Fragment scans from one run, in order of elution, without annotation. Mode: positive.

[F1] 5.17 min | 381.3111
99.0466	6
141.0569	5
155.0726	41
173.0834	4
275.1997	5
292.2266	12
346.2735	24
363.3000	100
381.3104	65

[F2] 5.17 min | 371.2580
89.0602	15
95.0861	4
125.0963	4
133.0858	13
145.1012	8
147.1170	4
157.1012	4
177.1122	4
211.1482	4
227.1429	4
245.1540	6
271.1684	5
311.2011	3
317.2262	6
325.2528	6
335.2366	21
353.2469	81
371.2587	100

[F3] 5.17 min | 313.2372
81.0702	5
85.0653	24
95.0860	5
99.0807	11
109.1012	6
135.1168	5
141.1272	14
151.1115	4
155.0702	4
161.1323	5
163.1112	6
169.1221	10
175.1474	6
189.1116	4
259.2061	5
277.2157	45
295.2263	100
313.2414	5

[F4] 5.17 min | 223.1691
79.0547	12
81.0705	51
89.0601	7
93.0703	41
95.0860	62
97.0652	5
99.0805	4
105.0702	5
107.0859	41
109.1015	40
111.0807	6
119.0858	5
121.1015	28
123.0804	7
123.1170	6
125.0958	4
131.0855	19
133.1011	7
135.0804	25
135.1168	5
145.1010	16
147.1169	25
149.0237	5
149.0958	28
153.0909	13
161.1321	7
163.1114	11
163.1480	80
165.1279	12
166.1136	4
167.1063	15
177.1274	4
177.1637	13
187.1481	51
205.1583	64
223.1687	100

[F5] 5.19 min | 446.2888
76.0399	7
103.0393	2
130.0499	6
145.1009	3
147.1166	7
148.0602	4
165.1269	2
307.2417	4
325.2520	38
335.2362	7
353.2469	15
371.2576	37
428.2770	7
429.2318	2
446.2897	100

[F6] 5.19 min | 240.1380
91.0547	14
105.0701	72
122.0965	100
186.1355	4
222.1569	10
240.1381	76

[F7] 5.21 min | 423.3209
81.0705	4
114.0915	17
115.0869	8
131.1179	26
157.0971	17
229.1944	9
240.2321	6
247.2057	5
257.1895	30
387.2535	5
387.2993	25
405.2698	5
405.3110	100
423.3250	43

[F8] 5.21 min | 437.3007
97.1015	3
125.0961	4
189.1117	2
204.1745	38
221.2011	3
267.2063	47
276.1957	9
321.2173	3
339.2275	10
374.2689	6
401.2758	4
419.2889	12
437.3020	100

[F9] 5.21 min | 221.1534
81.0704	13
91.0545	3
93.0702	7
95.0861	13
97.0649	2
105.0699	11
107.0858	9
109.0651	28
109.1011	2
111.0805	2
113.0964	16
119.0857	13
121.1012	5
123.0806	9
133.1013	10
135.1168	3
137.0959	6
143.0852	9
145.1012	5
147.0809	2
147.1167	5
157.1013	2
159.1166	7
161.0963	3
161.1322	32
163.1116	5
165.0911	3
175.1479	33
185.1321	42
193.1588	7
203.1429	55
203.1794	3
221.1533	100

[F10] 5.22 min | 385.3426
350.3049	34
367.2299	6
367.3316	100
385.3433	47

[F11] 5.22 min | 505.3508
95.0858	7
107.0862	5
109.1018	4
119.0861	4
121.1016	4
133.1015	4
135.1174	4
147.1168	8
149.1325	4
159.1163	6
161.1322	6
163.1484	5
173.1331	5
175.1483	5
187.1479	18
189.1643	5
199.1485	5
201.1633	10
205.1592	5
213.1634	21
215.1799	5
227.1793	7
245.1542	6
247.1682	8
337.2531	5
355.2627	100
387.3075	5
393.3159	5
405.3144	26
423.3256	40
441.3364	27
451.3231	14
469.3327	24
487.3418	15
505.3524	19

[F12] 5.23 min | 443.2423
81.0704	4
95.0495	24
95.0859	4
99.0444	6
107.0857	4
121.1013	4
133.1013	4
145.0649	4
173.0960	5
185.0966	4
211.1120	4
227.1062	4
229.0856	6
237.1273	5
251.1427	4
265.1227	4
279.1370	4
283.1326	7
297.1487	6
305.1529	7
319.1684	4
333.1484	4
347.1630	6
347.1999	4
351.1590	4
361.2154	14
363.2315	4
365.1736	6
371.1997	5
379.2258	13
389.2109	42
389.2660	5
407.2214	55
407.2766	6
425.2318	22
443.2417	100

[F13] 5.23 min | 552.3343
136.0759	4
182.0811	6
201.1637	6
215.1791	4
255.2108	4
377.2840	5
395.2931	21
427.2651	5
488.3152	6
498.3025	12
499.2893	7
516.3135	66
534.3234	94
552.3339	100

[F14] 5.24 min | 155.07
95.0495	100
97.0651	9
113.9639	14
123.0441	4
125.0597	13
127.0754	23
131.9743	5
155.0701	37

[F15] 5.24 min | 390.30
145.1010	12
149.1323	5
193.1222	4
309.2570	80
319.2420	6
327.2669	4
337.2521	24
354.2437	5
355.2626	67
372.2570	5
373.2732	51
390.3009	100

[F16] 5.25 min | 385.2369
121.0649	20
135.0803	23
147.0803	21
147.1166	5
159.0805	4
161.0959	8
161.1321	7
171.0802	10
173.0959	21
175.1115	5
187.1116	4
187.1479	10
189.1272	5
207.1377	7
211.1114	5
213.1633	5
215.1425	4
225.1270	9
227.1427	5
233.1532	7
241.1583	5
321.2207	36
331.2051	26
339.2313	10
349.2156	37
367.2262	100
385.2372	9

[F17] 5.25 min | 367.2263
107.0857	4
121.0649	24
131.0854	4
133.1011	3
135.0803	23
145.1010	4
147.0802	21
147.1166	6
149.1325	3
155.0701	3
159.0801	6
161.0958	8
161.1321	7
171.0802	9
173.0959	24
175.1115	5
185.1321	3
187.1117	4
187.1478	12
189.1272	5
199.1115	4
207.1375	7
211.1113	6
213.1635	6
215.1428	3
223.1476	3
225.1270	7
227.1426	4
233.1533	7
241.1580	4
245.1534	5
321.2205	32
331.2048	17
339.2311	8
349.2155	30
367.2263	100

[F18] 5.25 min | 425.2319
95.0496	23
95.0858	9
143.0855	9
159.0801	18
173.0957	13
175.0754	11
185.0959	67
199.1116	10
201.1276	11
203.1073	9
211.1121	9
219.1374	17
245.1532	25
251.1062	12
251.1436	10
253.1220	43
259.1695	20
265.1222	9
279.1374	12
283.1337	13
287.1418	10
297.1489	16
305.1509	12
311.1635	12
319.1671	11
347.1635	100
354.2516	10
355.1526	11
365.1738	68
371.2583	11
372.2614	29
379.2231	9
389.2109	23
389.2676	16
407.2202	84
425.2331	61

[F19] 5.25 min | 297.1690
79.0549	7
81.0704	15
85.0654	8
91.0546	20
93.0703	38
95.0495	48
95.0859	21
97.0654	15
105.0703	14
107.0858	23
109.1013	8
111.0808	8
117.0701	16
119.0857	64
121.0649	13
131.0855	21
133.0649	7
133.1012	29
135.0804	11
135.1169	37
159.1167	100
177.1272	92
195.1381	8
237.1487	15
261.1858	4
261.2213	8
279.1594	7
279.2310	17
297.1676	17

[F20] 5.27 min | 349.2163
107.0858	3
121.0649	8
131.0857	2
133.0648	2
133.1013	2
135.0803	28
145.1017	2
147.0804	10
147.1166	3
157.1220	3
159.0808	2
161.0956	3
161.1323	3
165.0909	5
171.0809	3
171.1167	4
173.0954	5
175.1116	3
185.1330	2
187.1119	2
187.1485	2
189.1271	5
197.1321	4
209.1326	4
215.1424	5
223.1478	9
225.1275	2
225.1855	2
227.1434	2
237.1262	3
241.1583	7
291.1753	2
305.1906	2
321.2208	6
331.2047	39
349.2171	100

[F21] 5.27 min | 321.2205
81.0705	3
95.0860	2
105.0702	4
109.1015	5
119.0857	5
121.0650	12
126.0913	3
131.0855	12
133.1010	4
135.0803	5
145.1011	8
147.0803	11
147.1165	6
149.1322	3
159.0798	2
159.1168	3
161.0962	3
161.1324	43
165.0909	3
168.1012	2
171.0802	14
173.0960	13
175.1480	3
185.1325	7
187.1480	18
197.1322	4
199.1482	9
213.1632	14
303.1626	4
303.2308	4
321.2202	100

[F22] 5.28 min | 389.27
95.0857	5
99.0442	4
121.1013	4
133.1010	7
135.1167	5
145.1007	4
147.1165	9
159.1162	4
161.1324	4
173.1320	7
181.1220	6
193.1218	7
195.1372	9
207.1376	9
211.1475	5
221.1534	6
229.1582	5
233.1530	10
247.1690	8
271.2051	5
275.2007	6
317.2254	6
325.2522	6
326.2552	23
329.2469	10
335.2361	36
353.2468	97
354.2508	9
371.2573	73
372.2621	29
389.2667	100

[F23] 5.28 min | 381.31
85.0288	7
95.0494	8
99.0443	16
127.0390	4
127.0748	5
141.0546	12
155.0701	86
159.0645	5
173.0807	9
275.2000	7
292.2262	12
321.1671	4
345.2422	4
346.2731	22
363.2551	5
363.2997	100
381.3113	84

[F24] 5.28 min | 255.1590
81.0705	5
95.0860	16
109.1014	12
121.0651	10
133.1010	5
135.0804	5
135.1171	7
139.0756	5
149.1326	7
159.0801	8
195.1377	100
201.1274	6
219.1379	14
237.1472	9
237.1847	6
255.1580	16

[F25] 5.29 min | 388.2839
89.0584	5
133.0839	6
145.0990	7
147.1146	15
165.1272	5
307.2419	9
325.2520	93
335.2366	13
353.2470	33
370.2369	7
371.2587	100
388.2854	93

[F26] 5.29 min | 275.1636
81.0704	8
95.0859	6
109.1016	5
137.0596	21
139.1114	4
149.0596	10
163.0752	23
175.0753	6
177.0908	100
189.0907	16
191.1061	8
201.0909	9
247.1692	8
257.0805	9
257.1530	31
275.1637	43

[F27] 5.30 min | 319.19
125.0961	7
149.0959	12
165.0908	100
177.0908	9
189.0907	7
191.1065	4
203.1063	23
205.1223	5
255.1739	5
273.1485	7
273.1844	8
283.1687	38
291.1584	7
301.1795	73
319.1901	46

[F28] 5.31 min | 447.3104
95.0859	10
107.0861	5
109.1016	6
119.0858	5
121.1012	5
133.0641	10
145.1010	7
223.1686	7
251.1805	4
257.1897	6
271.2048	7
283.2049	7
287.1991	6
303.1937	7
329.2105	13
365.2841	20
375.2680	7
383.2945	14
393.2798	26
401.3037	8
411.2896	100
429.3012	69

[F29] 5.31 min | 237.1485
79.0547	8
81.0704	10
91.0546	7
93.0703	14
95.0856	14
105.0700	15
107.0857	16
109.0650	6
109.1014	11
117.0699	9
119.0860	14
121.0650	18
121.1012	8
123.1166	7
131.0854	10
133.1008	10
135.0802	14
135.1168	30
149.1324	7
159.1163	27
173.1326	8
177.1272	100
179.1063	6
191.1428	25
201.1275	12
219.1379	30
237.1478	76

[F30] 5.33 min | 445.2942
95.0860	4
109.1012	4
145.1009	4
267.1741	5
381.2791	10
383.2941	16
391.2605	10
399.2896	7
409.2729	100
427.2834	62

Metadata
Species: Homo sapiens
Acquired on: Q Exactive
Method: Q Exactive
Material: feces
Study: AMG SeedGrant
